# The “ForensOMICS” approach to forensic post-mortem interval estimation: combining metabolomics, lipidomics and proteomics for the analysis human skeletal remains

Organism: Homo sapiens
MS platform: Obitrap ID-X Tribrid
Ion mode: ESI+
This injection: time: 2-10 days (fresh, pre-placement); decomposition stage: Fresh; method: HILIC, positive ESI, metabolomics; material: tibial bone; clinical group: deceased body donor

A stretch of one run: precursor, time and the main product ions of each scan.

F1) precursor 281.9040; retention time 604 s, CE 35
(87.0438,19); (87.5776,19); (90.9763,43); (93.2852,22); (132.5519,22); (134.7536,18); (170.4098,20); (173.4538,35); (173.4627,100); (269.3264,21)

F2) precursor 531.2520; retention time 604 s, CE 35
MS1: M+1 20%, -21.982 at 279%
(154.0226,12); (162.0016,10); (432.1850,26); (502.5368,12); (531.2515,100)

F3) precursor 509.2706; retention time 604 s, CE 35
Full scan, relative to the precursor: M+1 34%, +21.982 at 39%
(77.0693,22); (84.1095,23); (88.8682,34); (133.0855,26); (182.2119,25); (242.1486,31); (322.2675,22); (339.2010,54); (351.4114,23); (351.6597,22); (376.1792,27); (460.6717,24); (494.4027,25); (509.2707,100)

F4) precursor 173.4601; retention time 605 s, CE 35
(67.0269,85); (82.8880,91); (84.9992,100); (150.0609,86)

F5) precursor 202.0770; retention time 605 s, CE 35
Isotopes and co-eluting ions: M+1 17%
(80.0918,3); (93.9752,4); (102.0908,4); (202.0771,100)

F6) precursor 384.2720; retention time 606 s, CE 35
(67.8940,12); (70.0648,20); (72.0891,14); (93.9869,16); (109.9162,14); (117.0905,31); (129.1020,19); (141.9267,14); (175.1322,20); (187.0416,13); (384.2713,100)

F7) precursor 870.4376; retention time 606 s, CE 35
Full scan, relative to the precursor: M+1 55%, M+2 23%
(95.0859,13); (124.8735,19); (163.0485,21); (224.0011,25); (405.4529,25); (503.9961,28); (507.2570,27); (525.5876,32); (570.1682,35); (571.2520,100); (843.5121,27); (852.8344,27); (870.4340,49)

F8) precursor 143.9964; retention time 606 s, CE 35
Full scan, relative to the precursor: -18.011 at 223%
(55.0177,71); (65.5288,74); (91.4497,60); (98.0959,100); (125.3372,65)

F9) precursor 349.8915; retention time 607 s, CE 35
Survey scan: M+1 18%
(90.9761,100); (300.9010,16); (322.0627,15)

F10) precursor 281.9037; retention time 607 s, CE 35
(68.3849,28); (69.5675,26); (90.9762,100); (148.4149,29); (173.4572,84); (192.7833,25); (200.6823,25)

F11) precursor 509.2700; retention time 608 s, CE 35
(108.1342,95); (114.0386,100); (126.0564,93); (164.9523,96)

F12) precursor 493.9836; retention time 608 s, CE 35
(84.8930,48); (89.0593,100); (125.1580,52); (134.0218,61); (196.9253,54); (281.2455,57); (291.6841,51); (419.8722,55)

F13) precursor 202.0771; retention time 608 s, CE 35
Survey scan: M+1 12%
(74.9711,4); (102.0909,6); (187.1490,3); (202.0770,100)

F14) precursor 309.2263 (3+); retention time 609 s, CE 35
(96.2311,8); (110.4512,9); (112.9302,10); (117.5461,10); (121.5694,13); (129.4244,11); (148.1177,19); (148.2247,12); (151.4010,11); (164.6344,12); (173.4600,100); (193.1106,16); (201.9103,15); (231.1936,15); (245.3660,13); (298.2370,15); (320.5877,15); (524.1793,17); (725.8237,17)

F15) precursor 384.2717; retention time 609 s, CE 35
(117.0904,51); (130.9458,29); (200.2529,30); (211.1545,32); (233.1739,43); (260.0549,30); (297.8940,29); (300.3708,33); (384.2718,100)

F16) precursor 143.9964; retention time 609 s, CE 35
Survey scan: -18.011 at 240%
(51.0587,95); (84.9935,95); (97.0736,78); (116.9712,100); (132.8446,71)

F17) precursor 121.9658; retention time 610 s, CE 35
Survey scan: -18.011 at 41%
(50.9227,87); (95.9414,90); (103.9401,100)

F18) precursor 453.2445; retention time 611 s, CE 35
(70.0648,80); (105.1055,46); (153.1348,42); (228.1783,46); (235.0121,52); (236.9654,42); (453.2437,100)

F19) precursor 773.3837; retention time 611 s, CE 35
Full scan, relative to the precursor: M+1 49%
(97.0685,9); (109.8770,11); (112.0830,11); (112.9042,10); (150.8255,11); (155.0811,17); (171.0701,15); (199.7654,13); (236.1994,14); (256.1284,16); (273.2718,22); (417.1791,51); (452.7227,19); (474.2009,100); (650.3088,17); (773.3858,42)

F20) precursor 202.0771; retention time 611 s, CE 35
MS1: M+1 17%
(63.9589,4); (86.0595,9); (131.0809,11); (202.0769,100)

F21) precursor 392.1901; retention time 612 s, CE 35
(63.8978,15); (70.0227,16); (138.0258,15); (217.9286,18); (244.9520,14); (247.9358,15); (255.2569,16); (278.9933,15); (299.7610,15); (303.9473,15); (310.7409,15); (355.0024,18); (392.1902,100)

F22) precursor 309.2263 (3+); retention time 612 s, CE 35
(94.6603,8); (98.0885,9); (114.0554,11); (114.3798,10); (115.1753,11); (148.9886,14); (173.4598,100); (180.4631,13); (187.9204,18); (242.2566,16); (257.8750,18); (266.6935,17); (327.0596,16); (495.8645,16); (598.2163,17); (628.1281,17); (688.7311,16)

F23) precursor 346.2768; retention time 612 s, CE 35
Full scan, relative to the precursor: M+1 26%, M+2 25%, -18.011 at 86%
(75.0257,43); (93.0361,100); (117.0724,33); (170.1592,16); (267.9358,15); (304.2293,64)

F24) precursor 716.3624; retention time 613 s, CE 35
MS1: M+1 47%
(234.2154,9); (263.1066,22); (320.1296,14); (416.4489,11); (417.1829,100); (438.5287,12); (516.9191,9); (561.9001,12); (586.7214,9)

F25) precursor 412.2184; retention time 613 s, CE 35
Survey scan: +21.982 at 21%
(70.0647,100); (76.9588,41); (87.0436,96); (111.1012,48); (117.8871,43); (128.0288,40); (145.0967,84); (219.2638,48); (242.1492,87); (265.9281,51)

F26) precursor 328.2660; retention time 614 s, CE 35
(72.8859,22); (75.0258,25); (80.0600,20); (88.1050,22); (89.0592,24); (93.0361,100); (98.9836,75); (104.0972,24); (108.1302,20); (116.8453,23); (117.0725,37); (195.8644,20); (304.2285,40)

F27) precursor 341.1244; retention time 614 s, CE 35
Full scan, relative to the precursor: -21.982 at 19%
(138.8233,18); (150.9725,19); (250.1022,44); (259.8713,18); (277.1263,100); (341.1241,58)

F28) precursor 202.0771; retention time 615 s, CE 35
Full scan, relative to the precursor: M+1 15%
(55.4270,3); (58.2405,3); (90.2143,3); (101.7217,3); (117.7119,3); (119.6067,4); (126.1303,3); (132.6857,3); (161.5166,3); (173.4610,13); (202.0770,100)

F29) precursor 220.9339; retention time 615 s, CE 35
(53.0005,31); (53.0022,28); (79.9398,25); (82.0837,23); (90.9762,100); (102.0812,23); (110.0542,21); (130.0343,22); (131.8579,21); (147.1665,22)

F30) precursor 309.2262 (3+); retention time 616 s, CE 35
(100.6957,29); (102.1808,30); (107.4319,28); (113.2986,32); (114.0461,32); (120.9523,33); (130.6047,36); (144.3106,37); (160.1222,40); (173.4540,44); (173.4613,100); (223.3591,59); (257.8756,49); (263.9955,54); (285.0857,47); (304.2296,62); (324.4240,53); (464.1405,49); (561.7540,51); (599.2993,60); (698.5990,50); (727.3025,55); (877.5732,60)

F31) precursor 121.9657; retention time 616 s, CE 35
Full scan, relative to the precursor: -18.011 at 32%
(93.0569,100); (94.0649,57)

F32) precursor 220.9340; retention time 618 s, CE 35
(56.9189,22); (58.0506,20); (72.0867,19); (88.0907,22); (90.9761,100)

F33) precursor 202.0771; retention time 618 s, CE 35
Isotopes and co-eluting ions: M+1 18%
(68.4049,3); (69.4508,3); (71.2889,4); (88.7880,3); (102.0909,4); (156.1281,3); (173.4555,11); (173.4646,9); (189.2685,3); (202.0770,100)

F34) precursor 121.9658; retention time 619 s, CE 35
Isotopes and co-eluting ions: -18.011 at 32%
(78.0027,62); (80.0491,73); (87.1211,72); (93.0566,100); (104.0977,64)

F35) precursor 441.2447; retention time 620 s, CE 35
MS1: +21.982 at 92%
(70.0648,45); (70.9466,17); (129.0781,17); (129.1015,23); (148.0687,19); (182.2199,20); (185.0829,25); (211.8258,19); (225.1287,21); (441.2439,100)

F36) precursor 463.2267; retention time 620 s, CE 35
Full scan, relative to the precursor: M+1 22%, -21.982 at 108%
(67.9637,9); (81.9939,10); (84.0702,10); (105.1364,10); (182.8661,10); (228.1258,12); (463.2266,100)

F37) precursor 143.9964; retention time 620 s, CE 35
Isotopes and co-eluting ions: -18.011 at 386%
(70.0649,66); (89.9913,50); (98.0959,100); (116.9715,99); (130.8817,52)

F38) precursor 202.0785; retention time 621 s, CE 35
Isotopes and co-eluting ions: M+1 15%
(56.9655,4); (58.0239,4); (64.9290,4); (72.0804,5); (114.0910,5); (182.9545,3); (202.0770,100)

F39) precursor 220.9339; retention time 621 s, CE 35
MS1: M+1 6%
(89.9414,26); (90.9762,100); (97.0656,27); (129.1632,30)

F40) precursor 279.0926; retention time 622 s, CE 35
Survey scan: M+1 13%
(58.9212,90); (71.0437,100); (80.1081,98); (256.9096,97)

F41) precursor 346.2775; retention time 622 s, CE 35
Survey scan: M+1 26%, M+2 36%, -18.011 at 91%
(62.0910,16); (75.0257,47); (93.0361,81); (95.0203,18); (117.0726,23); (124.0068,17); (241.9218,17); (304.2293,100)

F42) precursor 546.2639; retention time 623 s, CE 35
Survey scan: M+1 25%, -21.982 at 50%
(77.0209,5); (89.9730,5); (104.0653,5); (115.0553,5); (251.8297,5); (269.8376,5); (316.2776,4); (343.2939,5); (447.1949,11); (502.4298,5); (546.2630,100)

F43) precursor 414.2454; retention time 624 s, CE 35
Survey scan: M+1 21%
(68.9627,10); (70.0648,22); (121.0643,17); (147.1302,11); (165.0903,12); (232.2533,10); (236.1027,11); (245.0378,10); (271.1526,12); (351.3457,11); (414.2450,100)

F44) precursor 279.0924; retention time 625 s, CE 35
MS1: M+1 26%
(56.7969,23); (66.1660,21); (71.1878,28); (96.7748,25); (120.0224,21); (123.5257,20); (137.4826,21); (143.7326,21); (146.4150,23); (173.4599,100); (242.2203,24)

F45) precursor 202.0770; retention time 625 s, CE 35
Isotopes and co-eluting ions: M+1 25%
(59.1875,3); (69.2460,3); (72.6376,3); (91.1509,3); (94.7679,3); (95.4794,3); (102.0908,5); (112.6478,3); (173.4578,11); (202.0768,100)

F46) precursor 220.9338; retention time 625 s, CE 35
(53.2331,13); (54.1568,14); (58.3010,12); (66.7260,12); (68.8590,14); (90.9762,63); (98.7515,12); (132.7269,13); (140.8211,11); (173.4587,100)

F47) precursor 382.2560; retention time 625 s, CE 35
(70.0648,32); (115.0748,25); (140.9018,18); (315.8022,21); (382.2557,100)

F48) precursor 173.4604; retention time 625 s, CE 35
(51.5485,43); (61.0932,41); (74.7907,38); (79.9179,42); (83.5958,38); (108.3810,46); (126.1006,41); (147.3405,55); (147.3496,88); (147.3591,100); (147.3696,65); (147.3785,53); (148.3224,40); (165.7597,45); (173.4641,77)

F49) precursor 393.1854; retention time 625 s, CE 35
(181.9334,22); (233.9921,31); (270.8029,23); (288.0700,25); (293.8355,32); (339.3798,25); (391.3597,25); (393.1843,100)

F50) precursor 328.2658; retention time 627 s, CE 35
(75.0257,32); (93.0362,100); (93.9040,23); (98.0709,27); (98.9835,61); (149.0191,23); (168.8804,26); (304.2292,43)

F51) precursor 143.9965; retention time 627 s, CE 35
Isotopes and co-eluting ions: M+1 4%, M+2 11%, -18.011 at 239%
(51.9537,54); (76.3852,53); (77.6581,51); (95.6896,49); (98.0960,100); (101.7790,56); (127.5076,52); (141.3822,52)
